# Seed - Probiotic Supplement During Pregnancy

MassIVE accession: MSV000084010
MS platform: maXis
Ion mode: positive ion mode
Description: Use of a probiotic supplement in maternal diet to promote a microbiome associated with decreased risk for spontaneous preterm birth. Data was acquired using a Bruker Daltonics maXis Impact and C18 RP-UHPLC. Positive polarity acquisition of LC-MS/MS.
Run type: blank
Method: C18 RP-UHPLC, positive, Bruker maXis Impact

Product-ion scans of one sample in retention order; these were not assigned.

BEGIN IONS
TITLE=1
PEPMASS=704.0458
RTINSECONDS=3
602.023 4
644.010 100
645.010 18
END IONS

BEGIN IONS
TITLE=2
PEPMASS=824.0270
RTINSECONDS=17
203.009 100
204.015 14
221.020 12
644.007 11
645.014 4
END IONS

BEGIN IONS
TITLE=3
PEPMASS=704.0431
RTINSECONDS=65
602.020 11
644.011 100
645.019 17
646.002 4
END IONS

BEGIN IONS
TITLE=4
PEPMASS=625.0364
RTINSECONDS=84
477.990 4
540.007 13
558.018 5
622.029 100
623.031 20
END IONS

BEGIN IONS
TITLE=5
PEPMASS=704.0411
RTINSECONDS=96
602.012 8
644.011 100
645.013 18
END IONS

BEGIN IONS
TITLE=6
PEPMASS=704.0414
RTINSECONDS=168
602.014 5
644.008 100
645.012 16
END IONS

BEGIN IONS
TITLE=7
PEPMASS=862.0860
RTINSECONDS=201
181.048 10
182.059 4
241.071 100
242.071 8
644.007 18
END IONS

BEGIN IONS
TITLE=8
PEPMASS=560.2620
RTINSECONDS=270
558.252 2
560.264 100
END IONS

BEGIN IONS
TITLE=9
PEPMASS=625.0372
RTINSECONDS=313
477.991 4
540.007 12
622.029 100
623.032 20
END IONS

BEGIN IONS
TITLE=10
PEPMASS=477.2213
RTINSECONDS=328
138.053 4
181.059 16
197.055 21
198.063 6
240.076 5
272.064 6
377.134 82
378.139 19
392.157 100
393.159 25
421.161 50
422.162 13
477.224 14
END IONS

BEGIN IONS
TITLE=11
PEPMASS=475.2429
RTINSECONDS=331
181.060 12
475.240 100
END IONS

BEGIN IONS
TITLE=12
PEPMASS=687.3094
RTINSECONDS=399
391.147 11
407.143 7
602.240 28
603.256 6
631.252 17
632.252 11
685.331 100
687.319 13
END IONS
